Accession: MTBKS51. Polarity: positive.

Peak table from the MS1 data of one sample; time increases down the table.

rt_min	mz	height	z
17.21	730.586	4.9e1	-
17.21	215.125	4.3e1	-
17.22	491.429	1.2e2	-
17.22	603.532	1.1e2	-
17.22	443.341	1.0e2	-
17.23	543.453	1.2e2	-
17.23	596.612	1.2e2	-
17.23	478.425	1.1e2	-
17.23	525.514	1.0e2	-
17.23	541.444	9.4e1	-
17.23	641.550	9.3e1	-
17.23	405.322	8.6e1	-
17.23	690.684	8.5e1	-
17.23	502.418	7.2e1	-
17.23	392.307	6.9e1	-
17.23	403.299	5.7e1	-
17.23	456.444	4.2e1	-
17.23	526.537	1.2e2	-
17.23	489.414	1.1e2	-
17.23	655.565	1.1e2	-
17.23	699.602	8.9e1	-
17.23	617.577	8.0e1	-
17.23	417.320	7.4e1	-
17.23	436.387	7.2e1	-
17.23	705.534	5.4e1	-
17.23	513.522	4.0e1	-
17.23	259.156	3.5e1	-
17.24	605.573	1.2e2	-
17.24	273.170	1.2e2	-
17.24	509.477	1.1e2	-
17.24	642.594	9.3e1	-
17.24	746.580	8.6e1	-
17.24	399.314	7.0e1	-
17.24	349.293	4.5e1	-
17.25	517.433	1.2e2	-
17.25	547.490	1.1e2	-
17.25	660.643	1.1e2	-
17.25	501.409	1.0e2	-
17.25	598.521	1.0e2	-
17.25	481.443	9.9e1	-
17.25	380.332	8.9e1	-
17.25	464.419	8.3e1	-
17.25	486.400	7.1e1	-
17.25	352.301	4.2e1	-
17.25	331.208	4.0e1	-
17.25	416.303	3.3e1	-
17.26	610.625	1.1e2	-
17.26	584.495	1.1e2	-
17.26	467.420	1.1e2	-
17.26	555.457	8.7e1	-
17.26	581.490	8.5e1	-
17.26	597.507	7.0e1	-
17.26	422.376	6.8e1	-
17.26	409.354	5.9e1	-
17.27	535.497	1.2e2	-
17.27	475.403	1.2e2	-
17.27	577.535	1.1e2	-
17.27	423.351	1.1e2	-
17.27	670.585	1.0e2	-
17.27	647.610	9.2e1	-
17.27	420.338	8.9e1	-
17.27	516.441	8.1e1	-
17.27	313.235	7.7e1	-
17.27	710.629	6.3e1	-
17.27	661.657	5.6e1	-
17.27	431.325	5.1e1	-
17.28	603.544	1.1e2	-
17.28	558.494	1.0e2	-
17.28	443.334	9.5e1	-
17.28	408.358	8.4e1	-
17.28	421.349	7.5e1	-
17.28	583.490	7.4e1	-
17.28	511.505	7.3e1	-
17.28	651.661	5.9e1	-
17.28	704.698	5.6e1	-
17.28	583.610	5.5e1	-
17.28	367.320	5.5e1	-
17.28	377.320	4.8e1	-
17.28	527.537	4.7e1	-
17.28	518.461	1.2e2	-
17.28	629.539	9.5e1	-
17.28	371.289	7.8e1	-
17.28	609.523	7.4e1	-
17.28	595.498	6.7e1	-
17.28	674.514	5.0e1	-
17.29	546.491	1.2e2	-
17.29	453.407	1.0e2	-
17.29	788.618	6.3e1	-
17.29	683.567	6.1e1	-
17.29	704.709	4.7e1	-
17.29	413.276	4.5e1	-
17.29	621.424	4.1e1	-
17.29	430.328	3.6e1	-
17.30	565.556	1.1e2	-
17.30	593.581	1.0e2	-
17.30	627.540	9.4e1	-
17.30	704.554	5.8e1	-
17.30	663.678	3.6e1	-
17.31	568.575	1.1e2	-
17.31	492.449	1.1e2	-
17.31	439.393	9.9e1	-
17.31	478.433	9.1e1	-
17.31	591.568	9.0e1	-
17.31	397.348	7.3e1	-
17.31	425.385	7.2e1	-
17.31	711.608	6.1e1	-
17.31	355.287	4.6e1	-
17.31	619.442	4.3e1	-
17.31	195.126	4.1e1	-
17.31	834.639	3.7e1	-
17.31	730.717	3.5e1	-
17.31	684.215	3.3e1	-
17.32	650.662	9.1e1	-
17.32	567.560	8.3e1	-
17.32	748.552	8.1e1	-
17.32	616.591	8.0e1	-
17.32	749.554	7.0e1	-
17.32	497.392	6.2e1	-
17.32	402.299	6.1e1	-
17.33	551.532	1.2e2	-
17.33	493.447	1.1e2	-
17.33	621.617	8.0e1	-
17.33	659.517	7.7e1	-
17.33	489.340	7.5e1	-
17.33	685.597	5.9e1	-
17.33	149.026	4.4e1	-
17.34	603.547	1.2e2	-
17.34	577.543	1.2e2	-
17.34	662.641	1.1e2	-
17.34	747.562	1.1e2	-
17.34	513.421	1.1e2	-
17.34	684.604	9.5e1	-
17.34	736.553	9.5e1	-
17.34	688.562	9.2e1	-
17.34	681.494	9.1e1	-
17.34	553.556	8.5e1	-
17.34	688.675	7.2e1	-
17.34	678.592	6.0e1	-
17.34	612.200	3.9e1	-
17.34	680.491	1.2e2	-
17.34	626.567	1.0e2	-
17.34	545.473	1.0e2	-
17.34	728.617	7.6e1	-
17.34	595.595	7.3e1	-
17.34	553.447	7.1e1	-
17.34	686.665	5.9e1	-
17.34	666.708	4.8e1	-
17.34	735.524	4.6e1	-
17.34	679.456	3.6e1	-
17.34	416.314	3.5e1	-
17.35	732.525	1.1e2	-
17.35	532.485	1.1e2	-
17.35	583.498	1.0e2	-
17.35	379.307	8.7e1	-
17.35	554.473	6.6e1	-
17.35	555.573	3.7e1	-
17.36	503.431	1.1e2	-
17.36	644.516	7.4e1	-
17.37	698.616	1.0e2	-
17.37	512.515	7.9e1	-
17.37	457.349	5.9e1	-
17.37	536.175	5.3e1	-
17.37	229.146	3.8e1	-
17.37	358.262	3.6e1	-
17.38	501.415	9.7e1	-
17.38	526.536	8.3e1	-
17.38	609.611	7.6e1	-
17.38	692.694	7.3e1	-
17.38	525.417	6.3e1	-
17.38	322.301	6.0e1	-
17.38	472.384	5.5e1	-
17.38	377.314	3.7e1	-
17.38	541.554	3.7e1	-
17.39	613.527	8.8e1	-
17.39	399.318	8.3e1	-
17.39	486.393	8.1e1	-
17.39	607.600	7.9e1	-
17.39	623.634	7.1e1	-
17.39	533.367	6.7e1	-
17.39	669.577	6.4e1	-
17.39	672.649	6.4e1	-
17.39	313.243	6.2e1	-
17.39	433.354	6.1e1	-
17.39	354.292	5.8e1	-
17.39	953.700	5.6e1	-
17.39	729.599	5.3e1	-
17.39	677.676	4.9e1	-
17.39	616.486	1.2e2	-
17.39	515.435	1.1e2	-
17.39	684.594	1.1e2	-
17.39	511.495	8.6e1	-
17.39	948.736	6.8e1	-
17.39	745.587	6.4e1	-
17.39	690.693	5.8e1	-
17.39	749.565	5.6e1	-
17.39	706.707	5.4e1	-
17.39	925.648	5.1e1	-
17.39	570.594	3.8e1	-
17.40	559.485	1.1e2	-
17.40	540.549	1.1e2	-
17.40	475.397	1.1e2	-
17.40	501.411	1.0e2	-
17.40	591.555	1.0e2	-
17.40	391.294	1.0e2	-
17.40	530.455	9.7e1	-
17.40	674.658	8.9e1	-
17.40	660.649	8.2e1	-
17.40	746.583	8.1e1	-
17.40	612.177	8.1e1	-
17.40	476.417	7.7e1	-
17.40	909.665	7.5e1	-
17.40	673.535	5.9e1	-
17.40	661.653	5.7e1	-
17.40	905.699	4.7e1	-
17.41	585.491	1.2e2	-
17.41	610.631	1.1e2	-
17.41	705.548	6.4e1	-
17.41	383.333	6.2e1	-
17.41	652.682	5.9e1	-
17.41	910.688	5.0e1	-
17.42	517.443	1.2e2	-
17.42	452.406	1.2e2	-
17.42	569.482	1.1e2	-
17.42	616.479	1.1e2	-
17.42	504.448	9.3e1	-
17.42	553.555	8.5e1	-
17.42	633.610	8.3e1	-
17.42	425.377	7.7e1	-
17.42	488.406	7.3e1	-
17.42	710.639	6.6e1	-
17.42	755.622	6.2e1	-
17.42	918.732	4.3e1	-
17.43	703.567	1.1e2	-
17.43	865.648	8.0e1	-
17.43	612.187	6.4e1	-
17.43	381.323	5.8e1	-
17.43	773.254	5.6e1	-
17.43	874.688	4.6e1	-
17.44	481.440	1.1e2	-
17.44	539.533	1.1e2	-
17.44	558.494	1.0e2	-
17.44	593.591	8.3e1	-
17.44	434.375	4.8e1	-
17.44	584.607	4.6e1	-
17.44	195.123	4.5e1	-
17.45	503.425	1.1e2	-
17.45	670.589	1.1e2	-
17.45	451.400	1.1e2	-
17.45	541.456	9.5e1	-
17.45	657.562	9.4e1	-
17.45	453.413	8.7e1	-
17.45	693.503	6.9e1	-
17.45	696.617	5.8e1	-
17.45	774.254	5.8e1	-
17.45	498.509	5.4e1	-
17.45	456.450	5.3e1	-
17.45	591.405	4.4e1	-
17.45	149.024	3.2e1	-
17.45	527.432	1.2e2	-
17.45	518.457	1.1e2	-
17.45	642.584	1.0e2	-
17.45	596.619	1.0e2	1
17.45	474.392	6.8e1	-
17.45	711.591	6.1e1	-
17.45	435.367	6.1e1	-
17.45	533.370	6.0e1	-
17.45	547.388	5.9e1	-
17.45	403.304	5.3e1	-
17.45	704.556	5.2e1	-
17.45	837.587	4.9e1	-
17.45	625.657	3.5e1	-
17.46	565.552	9.5e1	-
17.46	821.609	9.5e1	1
17.46	555.470	8.2e1	-
17.46	641.545	7.8e1	-
17.46	582.487	6.8e1	-
17.46	732.571	6.5e1	-
17.46	702.707	5.5e1	-
17.46	830.673	5.3e1	-
17.46	584.618	5.0e1	-
17.46	412.382	4.3e1	-
17.46	718.721	4.0e1	-
17.46	598.635	3.6e1	-
17.47	777.577	1.2e2	-
17.47	589.531	1.1e2	-
17.47	545.472	1.1e2	-
17.47	467.422	1.0e2	-
17.47	575.526	1.0e2	-
17.47	449.387	9.5e1	-
17.47	554.467	7.6e1	-
17.47	663.467	7.3e1	-
17.47	740.617	6.5e1	-
17.47	774.246	6.1e1	-
17.47	583.603	5.3e1	-
17.47	674.524	5.0e1	-
17.47	513.530	3.9e1	-
17.47	398.358	3.8e1	-
17.47	416.312	3.6e1	-
17.48	582.592	1.1e2	-
17.48	733.563	9.8e1	-
17.48	676.671	9.2e1	-
17.48	467.431	9.0e1	-
17.48	530.463	8.8e1	-
17.48	371.284	8.7e1	-
17.48	664.678	8.0e1	-
17.48	772.250	7.6e1	-
17.48	655.550	7.4e1	-
17.48	623.637	6.5e1	-
17.48	486.402	6.1e1	-
17.48	795.571	5.1e1	-
17.48	787.633	4.3e1	-
17.48	514.536	3.6e1	-
17.48	432.348	3.5e1	-
17.49	577.538	1.2e2	-
17.49	479.429	1.1e2	-
17.49	509.478	1.1e2	-
17.49	465.411	1.0e2	-
17.49	541.450	9.8e1	-
17.49	624.637	9.6e1	-
17.49	439.389	9.0e1	-
17.49	379.307	8.7e1	-
17.49	658.635	6.7e1	-
17.49	673.553	6.4e1	-
17.49	511.402	5.8e1	-
17.49	457.359	5.2e1	-
17.49	786.650	5.2e1	-
17.49	352.307	5.0e1	-
17.49	570.612	3.4e1	-
17.50	603.534	1.2e2	-
17.50	793.573	1.2e2	-
17.50	558.483	1.1e2	-
17.50	527.438	1.1e2	-
17.50	481.448	1.0e2	-
17.50	629.546	9.1e1	-
17.50	423.358	8.6e1	-
17.50	714.596	8.4e1	-
17.50	393.324	7.7e1	-
17.50	581.585	7.3e1	-
17.50	773.241	5.6e1	-
17.50	702.220	5.1e1	-
17.50	556.576	3.8e1	-
17.50	797.534	1.1e2	-
17.50	547.499	9.6e1	-
17.50	742.625	8.5e1	-
17.50	701.581	7.5e1	-
17.50	462.407	6.8e1	-
17.50	422.370	6.5e1	-
17.50	377.312	3.2e1	-
17.51	636.644	1.2e2	-
17.51	461.381	1.2e2	-
17.51	689.539	1.1e2	-
17.51	670.601	1.0e2	-
17.51	568.581	1.0e2	-
17.51	672.545	9.6e1	-
17.51	540.444	8.5e1	-
17.51	453.410	8.4e1	-
17.51	481.440	8.2e1	-
17.51	380.331	8.0e1	-
17.51	462.398	7.1e1	-
17.51	734.569	6.7e1	-
17.51	354.289	4.7e1	-
17.51	472.384	4.7e1	-
17.51	358.268	3.6e1	-
17.51	770.644	3.5e1	-
17.51	556.588	3.3e1	-
17.52	419.334	1.2e2	-
17.52	495.457	9.5e1	-
17.52	705.540	8.3e1	-
17.52	639.536	7.8e1	-
17.52	660.514	6.6e1	-
17.52	368.314	5.3e1	-
17.52	760.601	4.9e1	-
17.53	654.572	1.1e2	-
17.53	421.356	7.2e1	-
17.53	631.501	6.0e1	-
17.53	338.346	4.9e1	-
17.53	570.601	4.5e1	-
17.54	560.517	1.2e2	-
17.54	645.508	1.1e2	-
17.54	559.482	1.0e2	-
17.54	699.600	9.9e1	-
17.54	662.656	9.9e1	-
17.54	713.598	7.3e1	-
17.54	763.555	7.3e1	-
17.54	609.617	7.2e1	-
17.54	661.488	6.9e1	-
17.54	313.235	6.3e1	-
17.54	539.433	5.2e1	-
17.54	555.566	5.2e1	-
17.54	904.707	3.8e1	-
17.55	565.540	1.1e2	-
17.55	568.484	1.0e2	-
17.55	397.344	7.5e1	-
17.55	692.701	6.8e1	-
17.55	612.190	3.6e1	-
17.56	585.499	1.2e2	-
17.56	624.646	1.1e2	-
17.56	630.601	1.0e2	-
17.56	678.668	9.5e1	-
17.56	674.649	9.2e1	-
